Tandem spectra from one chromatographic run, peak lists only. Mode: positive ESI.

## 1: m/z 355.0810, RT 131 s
107.087/8;110.127/24;112.075/14;137.058/9;138.064/22;152.050/8;154.090/8;158.996/8;162.972/58;163.079/8;188.051/17;194.080/97;195.084/100;195.095/23;196.073/13;203.012/7;214.943/8;216.058/41;225.062/12;233.032/13;234.985/7;248.000/8;252.096/15;276.022/11;276.994/14;279.034/10;287.063/8;306.147/8;313.061/8;313.098/16;315.099/17;315.966/7;355.080/34

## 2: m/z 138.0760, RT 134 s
65.036/4;69.045/13;83.061/29;86.006/3;98.962/28;98.985/13;100.958/6;109.040/7;110.072/100;111.054/10;111.075/3;120.046/4;121.972/3;123.044/16

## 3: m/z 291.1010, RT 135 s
91.056/29;112.079/7;123.046/22;125.061/7;127.040/6;139.039/100;147.044/35;151.039/9;153.012/10;159.006/7;161.066/7;161.126/7;163.040/26;165.053/15;171.040/7;186.070/13;188.105/28;195.093/9;201.010/8;204.960/7;212.938/11;214.067/9;215.033/7;216.962/8;217.055/8;229.048/20;231.028/15;231.063/21;247.061/23;248.061/9;250.013/8;261.011/6;273.038/12;273.161/7;275.035/10;291.103/12

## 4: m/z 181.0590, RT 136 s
56.940/4;95.973/7;97.970/100;98.960/9;98.971/15;99.969/6;100.041/11;100.932/13;100.957/8;101.948/3;113.960/4;120.990/4;135.042/4;139.003/5;139.957/4;141.960/49;163.039/8;165.020/7

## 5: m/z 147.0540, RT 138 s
91.055/45;119.050/100;120.053/9

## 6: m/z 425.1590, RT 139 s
139.039/29;147.044/39;153.015/17;221.060/10;229.143/7;229.985/8;246.992/32;247.998/7;257.038/9;259.055/15;260.003/7;261.081/12;274.039/8;275.050/13;280.062/7;287.005/9;287.050/16;287.140/9;296.050/7;308.056/9;309.068/7;342.996/8;343.999/62;345.006/18;349.078/7;366.149/7;367.107/100;368.110/11;368.126/7;378.061/14;381.093/9;383.098/10;383.981/9;385.023/29;407.080/8;409.057/7

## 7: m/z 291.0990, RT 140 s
123.045/43;139.040/100;140.043/7;147.044/18;148.046/5;149.054/5;151.038/4;163.037/3;165.055/19;167.034/3;179.071/4;189.054/3;205.047/4;207.065/17;208.972/4;231.066/18;247.064/4;259.066/5;273.087/4;277.073/13

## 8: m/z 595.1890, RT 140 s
139.039/13;147.045/28;175.109/16;195.087/8;257.082/24;313.072/19;325.071/8;341.985/10;355.080/15;361.969/11;362.978/8;367.089/8;367.962/15;379.080/31;409.092/37;415.105/11;421.091/19;427.103/34;433.112/38;439.103/26;457.112/100;458.116/23;475.123/31;481.110/27;499.124/27;511.122/17;512.001/12;512.131/11;513.004/10;523.125/26;529.122/9;541.131/23;559.145/31;560.149/12;577.158/33;578.165/10

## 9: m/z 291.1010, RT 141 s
123.045/45;124.049/4;139.040/100;140.043/8;147.044/16;151.040/3;165.055/22;169.050/4;207.065/15;249.077/3

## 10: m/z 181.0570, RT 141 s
56.942/5;95.975/4;97.969/100;98.965/15;100.932/10;100.957/5;113.963/10;139.002/4;139.039/8;139.961/3;141.959/36;163.037/4

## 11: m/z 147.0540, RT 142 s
91.055/43;119.050/100;120.053/9;123.045/11

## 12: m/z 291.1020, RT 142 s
123.045/44;124.048/4;139.040/100;139.075/5;140.043/8;147.045/16;165.056/21;207.066/15

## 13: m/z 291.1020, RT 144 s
123.045/45;124.048/3;139.040/100;140.043/9;147.045/16;151.039/3;163.040/3;165.055/21;169.050/3;207.066/15

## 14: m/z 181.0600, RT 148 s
56.941/5;95.974/6;96.970/4;97.969/100;98.962/15;100.931/5;100.957/7;113.963/9;123.080/3;139.001/9;139.041/13;141.960/47;142.963/3;163.039/5;165.021/7

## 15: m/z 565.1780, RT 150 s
325.071/16;337.071/11;379.082/47;380.085/11;391.082/17;397.093/63;398.096/16;409.092/64;410.096/17;415.102/27;421.092/20;427.103/74;428.107/18;433.093/15;439.103/25;445.112/64;446.116/16;451.103/43;452.106/11;457.113/63;458.115/18;469.114/73;470.117/20;475.106/20;481.114/56;482.117/17;493.114/50;494.116/15;499.124/61;500.127/18;511.125/88;512.128/26;529.135/100;530.137/30;547.146/91;548.148/28

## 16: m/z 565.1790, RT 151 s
325.071/10;337.071/6;349.071/5;355.082/7;379.082/26;380.084/6;391.081/17;397.092/11;409.092/69;410.096/17;415.100/6;421.092/5;427.103/100;428.106/25;429.106/5;433.093/9;439.103/6;445.110/17;451.102/7;457.111/16;463.103/6;469.113/11;475.116/15;481.113/33;482.117/10;493.113/17;494.115/5;499.124/33;500.127/10;511.124/71;512.127/21;513.129/5;529.135/54;530.138/16;547.145/37;548.149/12

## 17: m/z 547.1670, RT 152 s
307.059/5;325.072/9;349.071/8;361.072/5;379.082/40;391.081/23;392.086/6;397.093/13;403.084/6;409.091/66;410.096/21;415.100/8;421.095/5;427.103/94;428.106/29;429.109/5;433.095/9;439.106/6;445.111/6;451.102/14;457.108/12;463.100/10;469.115/15;470.114/6;475.096/6;481.115/66;482.116/20;493.114/25;494.120/8;499.125/51;500.129/16;511.123/100;512.125/32;513.133/7;529.133/75;530.138/21

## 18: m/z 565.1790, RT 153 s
325.070/10;337.070/6;349.070/5;355.081/6;379.082/26;380.086/7;391.081/17;397.092/7;409.092/71;410.096/17;421.092/4;427.103/100;428.106/25;429.108/5;433.095/9;439.103/5;445.108/14;451.104/5;457.110/15;463.102/5;469.113/8;475.117/14;476.119/4;481.113/36;482.116/8;493.113/16;494.117/5;499.123/33;500.127/9;511.123/69;512.127/21;513.130/4;529.134/54;530.137/16;547.145/36;548.150/12

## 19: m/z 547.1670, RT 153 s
139.037/11;153.021/17;325.067/5;349.065/10;361.072/6;362.080/6;379.082/28;380.081/6;391.084/23;397.089/22;409.093/54;410.096/12;415.099/12;427.102/100;428.106/28;433.090/18;439.102/5;446.093/5;451.099/29;457.094/11;457.124/9;463.103/16;469.116/14;475.108/9;481.115/65;482.119/10;493.114/29;493.142/6;494.116/8;499.126/46;500.127/14;511.126/97;512.127/25;513.130/10;529.133/71;530.136/16

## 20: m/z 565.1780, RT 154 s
325.071/17;337.071/10;379.082/46;380.084/12;391.082/22;397.092/49;398.095/10;409.092/79;410.095/21;415.100/20;421.092/17;427.102/100;428.107/25;433.091/17;439.104/18;445.113/42;446.116/12;451.104/33;457.112/48;458.115/12;463.104/10;469.113/52;470.116/15;475.110/23;481.114/58;482.118/16;493.114/39;494.117/11;499.123/54;500.127/17;511.124/98;512.128/26;529.134/87;530.138/27;547.145/67;548.149/22

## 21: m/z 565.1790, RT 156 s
325.069/17;337.071/11;379.082/45;380.086/12;391.081/19;397.091/53;398.096/16;409.091/68;410.096/17;415.102/25;421.091/18;427.103/77;428.106/22;433.093/12;439.102/26;445.112/57;446.115/12;451.103/31;457.112/55;458.117/16;463.105/10;469.112/61;470.113/11;475.111/20;481.113/56;482.116/16;493.114/43;494.117/13;499.124/49;500.127/17;511.124/90;512.129/33;529.136/100;530.137/26;547.144/70;548.149/22

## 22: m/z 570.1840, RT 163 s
205.050/11;238.105/3;250.108/100;251.111/15;262.108/54;263.111/11;355.081/3;400.140/19;401.140/4

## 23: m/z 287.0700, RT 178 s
121.029/100;122.034/11;123.046/26;139.039/83;147.045/6;151.042/10;153.018/92;163.039/50;163.075/7;165.021/5;165.053/5;165.063/6;168.916/6;204.993/6;205.054/5;206.940/8;208.975/7;213.053/7;227.035/5;229.047/5;241.053/9;259.059/6;269.046/5;271.050/5

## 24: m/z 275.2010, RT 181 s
72.084/3;114.102/11;115.088/11;121.103/7;128.119/13;129.103/23;131.050/28;135.117/7;139.040/58;140.044/5;144.082/15;151.038/5;152.910/4;163.037/5;175.918/3;177.164/11;192.961/6;193.905/6;193.930/21;195.938/6;201.049/10;201.139/42;202.123/100;203.068/4;203.126/15;215.069/6;217.050/5;219.149/38;220.157/5;231.066/17;244.144/27;257.095/4;257.113/3;258.159/37;259.068/4;259.162/7

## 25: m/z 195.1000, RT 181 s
72.937/11;93.070/5;99.081/6;107.086/17;110.071/8;113.964/46;121.102/7;125.097/3;133.102/12;135.046/8;135.117/23;137.133/3;138.067/100;139.070/9;151.112/4;161.096/14;177.165/13;179.107/55;180.111/5

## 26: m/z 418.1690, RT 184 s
139.040/29;140.041/3;153.020/5;177.052/8;179.033/4;181.048/4;189.056/4;205.050/28;217.050/10;229.050/16;238.110/3;250.108/100;251.094/3;251.112/17;262.108/60;263.111/8;274.107/22;275.111/6;327.088/43;328.087/8;345.101/4;355.081/24;356.085/3;373.092/7;400.139/62;401.142/16

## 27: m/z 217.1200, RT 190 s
83.050/10;89.060/5;101.060/9;111.045/51;112.048/4;127.076/6;129.056/4;155.071/100;156.075/10;173.081/68;174.085/7;199.096/7

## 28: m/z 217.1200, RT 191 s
111.045/12;136.932/5;155.071/28;173.081/19;174.085/3;177.091/100

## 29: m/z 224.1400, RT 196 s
77.039/3;79.056/5;91.054/3;93.070/40;97.969/22;101.949/13;119.049/6;121.066/35;122.069/3;137.964/3;138.971/5;141.960/10;163.073/11;165.055/100;165.085/3;166.058/13;166.068/4

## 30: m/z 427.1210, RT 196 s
107.050/100;108.053/9;139.040/88;140.042/6;149.060/6;151.039/5;153.019/30;257.082/12;275.091/19;276.094/4

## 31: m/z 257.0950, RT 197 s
76.021/5;107.050/100;108.053/7;119.048/3;131.051/13;132.051/4;136.930/56;147.084/6;150.029/4;163.039/12;163.071/4;173.058/3;176.964/4;178.054/4;179.059/15;180.053/14;219.100/69;219.136/3;220.101/5;231.065/9;239.070/10;240.059/5;241.053/4;255.064/21

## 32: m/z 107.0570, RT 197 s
66.037/14;67.057/20;68.026/31;68.994/23;77.040/100;79.055/33;79.973/47;80.055/33;81.033/41;81.045/33;82.076/55;83.062/49;87.004/22;91.056/60;93.048/40;95.954/37;105.068/47

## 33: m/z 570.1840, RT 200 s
139.040/5;205.050/3;217.050/7;238.108/16;250.108/13;262.108/100;263.112/15;264.111/3;327.086/12;355.081/27;356.086/7;400.140/51;401.142/15

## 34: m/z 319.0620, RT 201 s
137.062/97;137.093/23;139.038/17;145.022/17;151.039/63;153.019/50;163.045/15;163.074/48;165.025/17;183.039/56;191.040/15;197.059/46;201.093/16;217.053/33;219.108/18;219.169/15;233.058/24;235.011/15;236.009/22;250.029/17;262.033/22;263.060/100;263.997/16;273.113/23;279.000/15;279.028/54;280.027/29;281.069/16;283.074/32;286.096/25;301.008/19;303.054/15;311.138/20;314.822/14

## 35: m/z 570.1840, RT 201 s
139.038/5;153.021/9;189.053/4;205.050/7;217.049/5;218.057/3;238.104/16;249.069/3;250.109/49;251.107/3;262.108/100;263.109/17;264.116/4;327.087/13;328.091/4;333.079/7;337.073/5;355.081/26;356.086/7;382.127/3;400.139/53;401.144/19;402.129/5;403.128/4;418.140/3;420.131/5

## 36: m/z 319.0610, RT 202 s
51.997/14;66.971/11;87.032/15;103.059/12;123.045/14;137.057/15;138.063/15;139.038/24;147.044/34;151.037/29;151.071/15;152.048/14;162.992/12;163.039/16;163.076/19;165.057/16;166.088/11;167.035/100;175.042/13;199.930/10;217.043/12;220.032/20;225.106/20;235.939/15;236.969/13;252.863/15;263.053/44;273.034/11;274.085/32;275.048/12;279.028/12;280.081/12;281.126/18;291.102/11;293.134/15;311.117/20

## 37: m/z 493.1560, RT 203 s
139.040/16;147.045/4;153.018/3;177.054/4;289.071/3;331.081/100;332.084/19;342.056/4;379.112/5

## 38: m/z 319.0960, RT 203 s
119.052/3;123.045/15;139.039/4;147.045/27;153.021/5;163.072/4;165.019/5;165.056/13;166.053/4;167.034/100;168.038/11;179.036/7;197.049/4

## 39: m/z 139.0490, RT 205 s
56.964/4;60.986/12;65.039/7;76.994/3;79.021/6;80.974/12;80.983/4;81.068/4;86.006/13;94.065/3;96.959/4;98.962/100;98.984/99;99.962/3;99.978/4;100.956/32;101.960/4;102.014/84;108.041/4;110.064/7;111.042/12;112.021/5;116.972/3;120.024/8;120.036/4;121.030/13;121.062/3;122.044/4

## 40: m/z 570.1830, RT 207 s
139.039/4;205.051/12;217.050/4;238.110/3;250.108/100;251.110/16;262.107/72;263.112/10;327.086/5;355.079/5;400.141/22;401.144/6

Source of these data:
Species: Camellia sinensis
Sample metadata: material: green tea
Project: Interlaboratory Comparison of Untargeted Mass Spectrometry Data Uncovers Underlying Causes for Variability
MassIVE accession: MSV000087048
